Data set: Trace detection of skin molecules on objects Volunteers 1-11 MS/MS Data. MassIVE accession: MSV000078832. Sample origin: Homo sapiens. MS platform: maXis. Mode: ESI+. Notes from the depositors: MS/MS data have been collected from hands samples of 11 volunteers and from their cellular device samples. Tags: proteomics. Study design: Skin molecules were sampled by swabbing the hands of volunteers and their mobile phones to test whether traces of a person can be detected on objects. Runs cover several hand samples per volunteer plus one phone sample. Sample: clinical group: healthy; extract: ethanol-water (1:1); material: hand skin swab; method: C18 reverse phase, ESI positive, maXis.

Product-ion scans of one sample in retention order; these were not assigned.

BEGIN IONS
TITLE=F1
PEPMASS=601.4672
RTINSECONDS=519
601.4673 999
597.8878 98
263.1280 89
599.4379 84
598.4023 74
599.9200 62
131.1036 57
264.1338 54
379.9129 52
329.2551 50
253.0995 49
370.8844 49
599.8470 49
538.3555 46
599.3113 44
339.2213 43
443.7153 43
554.4453 43
226.9536 40
284.8494 40
494.9969 40
264.1916 38
417.2509 38
599.6229 36
294.9471 34
440.3409 34
475.7967 34
598.5568 34
END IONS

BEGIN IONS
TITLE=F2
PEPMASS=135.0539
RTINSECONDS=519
120.0669 999
135.0552 829
END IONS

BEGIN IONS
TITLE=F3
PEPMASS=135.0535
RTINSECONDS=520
135.0537 999
117.9599 360
126.0854 54
END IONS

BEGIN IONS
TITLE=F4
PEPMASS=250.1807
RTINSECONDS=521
250.1778 999
122.0910 426
234.1081 365
135.0587 356
114.9828 295
239.9996 243
137.0841 182
END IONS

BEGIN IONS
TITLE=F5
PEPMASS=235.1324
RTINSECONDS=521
235.1297 999
179.2011 390
135.8944 308
END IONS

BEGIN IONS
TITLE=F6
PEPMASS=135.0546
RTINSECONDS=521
135.0542 999
115.9614 77
END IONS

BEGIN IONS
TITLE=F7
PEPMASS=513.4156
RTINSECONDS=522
513.4125 999
205.0870 104
184.0575 98
242.9413 94
243.9560 90
313.2844 86
158.9628 84
510.8594 77
90.9719 75
353.9593 73
160.9676 71
131.1053 69
226.9517 67
216.9134 65
458.2975 65
204.1737 63
453.0543 61
510.2846 59
378.3275 58
379.8842 50
379.9152 48
206.8967 42
511.7454 35
511.3810 27
END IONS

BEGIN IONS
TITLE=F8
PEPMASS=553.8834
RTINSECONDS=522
553.8859 999
272.6985 480
486.7636 456
488.3314 416
283.1991 408
552.2722 408
316.2343 368
354.2999 368
264.9280 328
298.3576 328
535.4594 320
551.3517 320
243.9436 312
394.3228 312
551.6245 312
523.3053 304
551.4249 304
421.9016 296
134.0940 288
265.9682 288
418.3346 280
550.6274 280
346.9041 272
495.4596 272
185.8887 264
342.2855 264
129.9918 248
374.8539 248
END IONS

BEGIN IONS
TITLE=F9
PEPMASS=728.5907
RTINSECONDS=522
728.5849 999
388.3263 964
133.0895 619
706.8312 619
712.2350 592
718.0856 557
710.4686 486
140.9530 442
273.1453 442
276.9517 433
366.1409 424
306.8859 416
115.0914 407
558.3226 407
706.1652 407
726.4935 407
97.0984 398
389.3191 398
413.2854 389
579.3306 389
421.8484 380
660.8253 380
686.4536 380
195.9625 371
321.8507 371
353.9107 371
366.8900 371
392.9023 371
END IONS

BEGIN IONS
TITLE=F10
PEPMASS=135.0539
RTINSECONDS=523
135.0531 999
92.9363 122
125.0421 118
120.9353 100
120.0686 94
97.9587 92
118.0612 74
END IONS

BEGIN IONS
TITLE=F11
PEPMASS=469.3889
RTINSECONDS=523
469.3838 999
334.3074 126
128.9599 114
129.9805 102
425.3320 100
141.1609 94
158.9640 94
265.9553 94
432.8713 94
435.9430 94
467.3224 92
200.9525 84
270.9704 80
284.8751 74
309.6866 68
333.1375 64
360.3151 64
378.3778 64
313.8374 60
389.2643 60
399.2394 58
466.2169 56
197.9695 54
395.9122 54
403.9544 52
426.3211 40
467.3685 22
END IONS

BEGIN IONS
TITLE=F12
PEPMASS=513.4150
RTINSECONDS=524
513.4136 999
243.9422 72
135.0484 65
107.9802 60
117.0908 51
226.9555 51
337.1537 50
442.8973 48
446.9456 47
310.9060 46
480.2479 44
381.3202 42
238.1081 41
511.8517 41
506.9565 40
306.8882 39
158.9604 39
268.7065 39
226.1190 38
263.1218 38
430.9248 38
511.3405 38
446.8951 37
375.3241 36
185.8916 35
511.3978 35
216.9165 34
90.9758 33
END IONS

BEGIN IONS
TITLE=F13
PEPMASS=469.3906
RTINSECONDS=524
469.3870 999
257.1713 111
158.9905 96
129.9852 92
467.8161 87
280.8913 77
135.0748 75
467.3444 75
264.9218 64
360.3304 64
373.2425 64
90.9758 62
376.2456 62
308.3024 56
466.4062 56
125.9892 51
376.3304 45
200.9470 40
END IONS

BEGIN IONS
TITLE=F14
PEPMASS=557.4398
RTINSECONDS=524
557.4370 999
216.9165 185
555.7836 176
444.3802 170
186.1276 163
113.1284 160
554.3587 154
540.3860 151
554.8716 136
406.3366 133
420.8731 126
554.4388 123
269.9566 120
553.8770 120
226.9544 117
421.1383 117
428.3689 117
515.9612 117
513.4029 114
90.9777 111
274.1490 111
219.0660 108
332.9744 108
421.1098 108
221.1255 105
329.1710 102
513.3713 102
539.3740 102
END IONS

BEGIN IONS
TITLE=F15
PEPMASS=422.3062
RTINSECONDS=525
422.3037 999
393.3877 912
258.7365 680
193.9854 652
207.1430 637
287.1120 622
158.9654 608
187.0214 608
364.9435 608
375.2856 594
226.9542 565
420.3157 565
420.2934 550
226.9752 536
376.3103 536
378.3588 536
420.3062 478
277.9391 449
354.8995 449
341.1865 434
243.9345 420
406.3566 420
345.3171 405
418.1275 333
348.8371 290
388.9311 290
354.6897 217
340.9514 174
END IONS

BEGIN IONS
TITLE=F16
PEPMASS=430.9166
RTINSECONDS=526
226.9538 999
90.9780 419
158.9667 355
429.3749 265
362.9288 255
90.9970 208
428.2920 174
295.9412 168
274.2718 161
428.3966 161
146.1072 154
175.7913 154
428.1192 154
313.2787 148
312.3033 141
133.1061 137
227.9508 137
365.2145 137
303.2675 134
171.1210 131
200.1449 127
387.1810 127
231.2144 111
429.3206 107
208.1410 104
336.3336 104
185.8922 87
388.3481 74
END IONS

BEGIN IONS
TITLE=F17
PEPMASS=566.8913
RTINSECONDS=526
226.9511 999
362.9276 592
430.9149 566
177.0434 382
366.9040 369
406.3379 369
226.8801 356
332.2173 356
531.3476 312
135.0544 293
233.1236 293
565.3303 280
508.3069 267
226.0689 242
262.9065 242
176.8344 235
158.9660 223
313.9444 216
90.9799 210
565.2735 210
294.9300 191
322.8626 191
228.9548 178
552.5035 165
364.9219 159
500.3611 146
564.2289 134
244.8463 127
END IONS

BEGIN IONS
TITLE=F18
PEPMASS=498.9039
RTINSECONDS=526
158.9655 999
226.9529 823
275.1222 481
90.9771 435
496.8128 435
184.8902 426
292.9216 407
362.9299 398
496.4272 389
440.3283 370
182.8971 361
467.3187 361
481.8198 361
232.9323 351
226.9733 342
351.1935 324
362.9603 314
450.3425 314
427.3747 305
434.8864 305
252.8749 296
496.1968 287
339.2689 259
430.9262 250
457.2824 222
365.2107 102
430.2906 74
434.3515 74
END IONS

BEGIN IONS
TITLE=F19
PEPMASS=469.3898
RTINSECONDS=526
469.3900 999
361.3592 149
130.9420 134
467.4047 131
121.0342 125
360.3391 119
158.1745 110
410.7075 107
431.0831 107
467.3015 104
111.1196 100
331.2429 97
385.7031 94
444.8472 67
399.3363 61
360.8566 46
434.2520 40
END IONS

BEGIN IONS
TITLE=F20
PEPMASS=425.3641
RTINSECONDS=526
425.3635 999
226.9609 138
163.1482 118
319.3308 111
378.3252 105
167.0556 96
423.3159 96
200.8800 90
219.2139 90
299.2390 87
288.9221 85
319.2952 83
349.3175 79
423.3834 72
235.1291 70
141.1094 42
403.9879 33
300.0239 31
183.2362 28
120.0843 13
142.0063 13
END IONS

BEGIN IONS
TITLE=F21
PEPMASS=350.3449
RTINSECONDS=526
198.1886 999
221.2002 919
236.9533 879
98.1049 659
283.0932 659
226.9430 639
177.0911 519
311.1245 500
333.3167 480
236.9257 300
115.0705 120
END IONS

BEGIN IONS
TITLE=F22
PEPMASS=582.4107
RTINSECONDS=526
582.4031 999
106.9497 93
226.9524 90
289.1859 82
579.6346 82
580.4509 80
174.1575 77
261.1937 74
362.9527 72
377.3355 72
548.3320 72
252.8788 71
352.8205 71
128.9695 67
553.3593 67
235.1352 64
174.9458 63
420.3197 63
251.8007 61
318.8938 61
542.9707 61
569.3237 61
230.9302 59
379.1225 59
514.9198 59
430.9138 55
329.2406 53
580.3243 50
END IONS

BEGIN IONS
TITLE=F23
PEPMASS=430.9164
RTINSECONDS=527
226.9511 999
90.9766 459
429.3707 362
388.3712 352
174.0314 280
228.9606 246
293.1936 232
338.3455 232
317.1625 203
362.9901 203
429.2470 193
158.9644 183
234.0900 174
289.2261 174
383.8457 174
363.9243 169
429.3158 164
239.1809 154
355.3350 140
384.3446 135
360.3236 130
342.3785 125
362.9295 125
339.3455 121
135.0635 111
393.3373 106
411.3401 97
96.0842 82
END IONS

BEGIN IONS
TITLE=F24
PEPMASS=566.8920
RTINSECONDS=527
158.9632 999
226.9534 844
362.9345 520
430.9124 457
564.8851 387
268.9745 366
564.3835 366
366.8997 352
566.8850 352
102.1063 345
358.9357 345
407.3363 338
531.8487 317
90.9703 289
294.9315 289
263.1191 260
565.3391 260
197.1202 253
364.1772 253
523.2113 253
314.2507 246
337.0887 246
428.1845 239
350.8466 225
431.9213 218
403.3082 204
406.9270 204
564.8000 204
END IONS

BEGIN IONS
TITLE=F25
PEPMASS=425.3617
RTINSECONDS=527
425.3630 999
216.1151 159
220.9338 147
293.0302 147
299.0460 140
135.0496 134
205.1958 131
355.3312 125
265.1425 112
423.3052 112
305.2689 106
385.1914 100
349.3209 94
376.8909 81
384.6566 72
293.7490 59
293.0813 47
294.0081 41
191.8256 19
END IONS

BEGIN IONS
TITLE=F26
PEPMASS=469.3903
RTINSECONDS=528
469.3870 999
383.3354 138
251.1759 133
277.1776 133
299.2490 130
466.3127 125
280.1724 106
421.3066 106
162.9575 101
262.9062 99
437.9854 97
359.3088 89
270.2383 87
209.0686 84
393.3531 84
451.3470 84
411.0094 82
403.3122 80
200.9559 77
242.2171 77
336.8331 70
200.8628 65
317.2865 65
278.1685 51
420.7842 39
END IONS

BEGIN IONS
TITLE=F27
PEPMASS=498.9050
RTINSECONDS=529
226.9518 999
363.9297 334
228.9543 312
158.9657 289
212.1046 225
496.2975 192
362.9708 173
362.9290 165
90.9778 154
496.7983 150
294.9498 146
468.2985 143
241.0452 135
364.9362 135
430.9109 135
434.3712 135
224.9335 131
435.3293 128
389.3041 124
361.3282 120
452.8351 120
497.3837 120
347.1752 105
365.1338 105
497.3482 105
337.0518 64
475.5093 49
475.1494 45
END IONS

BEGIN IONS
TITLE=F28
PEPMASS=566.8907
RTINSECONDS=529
226.9512 999
158.9623 568
90.9778 525
565.0736 510
362.9240 453
430.9185 431
288.9214 402
367.2918 367
337.0992 359
431.9179 323
499.3817 323
294.9351 280
497.2728 273
356.7869 266
497.9161 259
523.2153 259
230.0933 237
271.8982 223
364.9324 223
432.3715 201
432.9149 201
128.0110 194
406.3289 187
233.0745 165
447.2698 151
498.8973 93
565.3857 65
END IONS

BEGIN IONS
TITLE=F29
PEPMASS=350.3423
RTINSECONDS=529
350.3411 999
226.9604 500
322.3155 473
111.1215 410
191.1731 410
158.9631 321
272.7679 277
348.3138 241
322.8189 98
END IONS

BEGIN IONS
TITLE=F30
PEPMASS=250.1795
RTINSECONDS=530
250.1772 999
232.1406 107
END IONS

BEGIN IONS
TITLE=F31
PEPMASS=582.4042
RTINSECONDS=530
582.4034 999
564.6208 200
226.9538 150
560.5450 114
397.4108 110
580.3753 110
579.3355 106
281.1521 92
300.2339 89
203.9955 87
557.3007 87
265.9724 85
450.0595 81
117.0954 79
252.8779 77
298.9327 77
103.0753 75
183.0477 75
572.0506 75
579.9216 75
523.2162 73
565.3914 73
406.3297 71
231.1931 69
578.3661 69
376.8718 67
137.0564 65
294.8581 65
END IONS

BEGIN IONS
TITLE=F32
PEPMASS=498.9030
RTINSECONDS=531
226.9516 999
158.9631 708
362.9222 344
477.3231 250
148.0387 246
474.2257 233
294.9406 192
252.8771 184
231.0200 176
444.3003 176
498.9055 176
441.2998 164
90.9720 160
388.3181 156
430.9128 143
347.1561 139
156.9852 135
320.8667 131
496.3366 127
310.1523 123
389.0956 123
228.9509 115
370.9250 106
158.9152 94
444.3799 90
161.1721 49
227.1309 49
END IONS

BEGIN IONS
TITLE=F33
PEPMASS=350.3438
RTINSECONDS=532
140.1136 999
99.0840 945
102.9498 838
252.2291 838
128.1053 714
195.0977 642
123.1192 571
320.1261 517
333.3190 517
301.1676 464
321.3122 392
347.2154 250
348.2465 250
243.1925 107
END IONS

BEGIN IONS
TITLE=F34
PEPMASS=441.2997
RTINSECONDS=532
441.2997 999
438.7672 418
172.0087 375
156.0972 300
109.0970 287
439.2213 275
393.2928 262
270.9770 256
394.4019 244
315.1495 231
195.2088 225
439.3656 225
399.2394 206
226.9541 194
439.3362 181
303.1589 175
334.2892 175
371.1703 175
438.3465 156
439.2755 150
231.2377 144
317.2751 87
386.2995 37
END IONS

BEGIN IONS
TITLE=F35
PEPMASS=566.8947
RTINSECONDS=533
226.9506 999
158.9645 647
565.3848 513
362.9252 481
430.9152 419
542.9454 357
136.0264 264
431.9025 248
564.8798 243
135.0539 238
564.3760 238
231.1288 228
564.6237 228
413.2896 223
432.9168 223
236.1509 217
415.3055 207
549.8958 207
347.1821 202
235.1190 191
531.3986 191
372.2516 181
115.0764 176
390.8787 176
564.5433 171
363.9371 166
428.3109 166
312.9080 160
END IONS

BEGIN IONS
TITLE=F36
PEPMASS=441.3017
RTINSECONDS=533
441.2996 999
420.9095 248
302.2765 183
306.8860 162
439.3005 142
299.2791 134
389.9434 122
436.7656 85
END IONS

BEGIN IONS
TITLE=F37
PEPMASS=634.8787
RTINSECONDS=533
226.9518 999
362.9231 437
430.9138 340
498.8986 308
406.3255 193
158.9607 173
227.9540 173
302.2489 161
186.1248 158
366.8416 152
156.9880 144
265.9618 141
294.9311 141
566.8927 141
249.1560 129
310.1698 126
497.3873 126
230.9263 120
175.1320 117
290.9088 114
430.9744 114
431.9095 114
321.3122 111
631.1147 111
632.4295 111
633.0699 111
428.2286 108
501.2003 108
END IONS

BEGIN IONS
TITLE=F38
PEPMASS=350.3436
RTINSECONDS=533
304.3097 999
236.1540 884
137.0978 819
175.1557 720
323.3189 688
153.1246 671
213.0206 639
333.2972 590
322.3219 573
348.1648 491
321.3122 426
133.1561 98
220.1888 98
END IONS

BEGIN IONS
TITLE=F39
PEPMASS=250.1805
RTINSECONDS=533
250.1756 999
249.1494 193
250.1393 179
250.2274 141
END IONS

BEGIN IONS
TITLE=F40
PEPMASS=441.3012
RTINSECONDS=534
441.2992 999
387.4549 277
111.1196 252
307.1798 252
316.1754 247
278.9555 242
171.0091 208
209.0774 188
439.3646 183
382.2345 173
439.3021 173
393.3968 158
318.0915 153
395.4112 148
422.3526 143
439.2604 124
438.3647 109
END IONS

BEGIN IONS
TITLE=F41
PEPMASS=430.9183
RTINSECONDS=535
226.9519 999
158.9625 325
90.9780 207
227.9577 175
362.9281 108
225.1274 96
218.0224 90
385.3937 85
227.9953 84
156.9858 76
428.2211 76
338.3383 75
383.4089 73
227.0054 71
212.2031 62
216.9314 61
411.3586 61
429.3712 61
194.9980 59
163.1783 58
318.8682 56
211.8701 53
296.9959 50
313.0070 50
363.3384 50
175.0849 49
205.0874 49
363.9263 49
END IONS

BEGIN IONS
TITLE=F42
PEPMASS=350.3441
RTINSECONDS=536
350.3416 999
321.3118 243
314.8041 188
226.2120 185
135.1165 166
142.1624 166
187.9856 163
184.9764 159
177.1595 152
124.1211 148
326.3340 145
191.1786 138
223.1949 130
90.9721 119
238.0991 116
348.3213 112
289.1581 98
333.3195 98
332.2094 94
279.3138 54
END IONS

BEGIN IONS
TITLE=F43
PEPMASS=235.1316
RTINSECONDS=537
235.1286 999
166.0689 401
135.0512 265
192.8977 251
END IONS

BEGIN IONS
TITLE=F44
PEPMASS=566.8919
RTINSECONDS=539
226.9516 999
430.9095 545
158.9600 422
362.9286 289
522.4332 246
149.0686 201
157.9935 185
564.8966 185
498.9059 175
565.1330 175
235.1307 165
564.6225 162
325.2164 159
242.9191 152
563.5502 152
565.3741 149
364.8969 146
499.9075 140
294.9388 136
563.3755 133
307.2025 130
498.8754 130
184.8918 126
431.9097 126
311.2174 123
451.3828 120
498.3981 120
524.4424 120
END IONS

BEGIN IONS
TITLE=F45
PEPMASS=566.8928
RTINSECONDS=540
430.9162 999
362.9287 959
226.9534 611
564.8694 427
202.1582 394
522.4318 394
294.9369 368
565.2855 348
564.3685 342
532.3434 335
498.9067 329
523.4214 329
158.9639 322
252.8802 322
292.9591 322
182.0823 315
308.7004 283
338.1951 276
344.8513 276
159.9700 270
431.9077 263
547.5989 263
90.9719 256
429.9177 256
219.1571 243
298.9111 237
407.3272 230
544.8611 223
END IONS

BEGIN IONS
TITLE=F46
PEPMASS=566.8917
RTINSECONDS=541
226.9526 999
430.9148 569
298.9217 398
362.9290 347
522.4310 319
431.9136 291
498.9039 291
564.6245 291
158.9615 287
294.9358 287
565.1389 278
128.0582 250
161.1319 236
503.3538 236
564.8181 236
564.3773 231
393.2933 217
162.9395 204
227.9592 204
437.2317 204
173.1219 199
250.9549 199
322.2723 199
364.9817 199
226.8734 180
228.0012 176
563.3632 176
265.9621 166
END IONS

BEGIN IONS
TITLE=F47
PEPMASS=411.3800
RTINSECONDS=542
376.3209 999
224.2091 540
411.3794 515
348.3367 500
301.1299 451
368.3750 403
156.1396 379
339.3156 379
365.3579 363
367.4175 363
372.2904 363
263.1348 306
349.3240 298
366.3736 298
340.9552 290
363.3496 290
393.3485 290
280.2385 266
377.3233 266
315.3088 258
409.3412 258
339.3449 234
359.3120 209
147.1183 177
336.3072 145
END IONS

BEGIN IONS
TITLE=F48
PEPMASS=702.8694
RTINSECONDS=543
226.9526 999
430.9134 716
694.6652 317
634.8886 291
700.9593 272
498.8897 250
688.9580 242
700.3381 242
700.8447 242
300.7642 224
158.9643 220
313.6934 220
226.9004 216
566.8933 216
187.7893 205
243.9364 205
701.0751 205
380.2492 198
699.7172 194
699.9644 190
311.2113 183
466.9348 179
486.5931 179
665.4151 179
226.8810 175
311.8678 175
387.2269 175
204.9278 164
END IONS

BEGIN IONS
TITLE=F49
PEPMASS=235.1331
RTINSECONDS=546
235.1299 999
197.8718 378
198.8943 315
199.8828 212
END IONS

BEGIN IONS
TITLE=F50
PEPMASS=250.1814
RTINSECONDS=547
250.1783 999
249.1841 416
249.2284 416
249.1244 389
250.1488 380
249.1521 362
250.2464 124
250.2935 124
250.1111 115
END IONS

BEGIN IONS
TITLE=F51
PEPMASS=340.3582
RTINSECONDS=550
340.3541 999
96.0904 191
306.1009 144
149.1378 137
153.1329 124
338.2775 117
99.1202 114
170.1523 114
226.2249 114
248.9060 111
338.3456 111
130.0017 104
205.0540 104
301.2142 54
301.8808 40
138.1345 34
END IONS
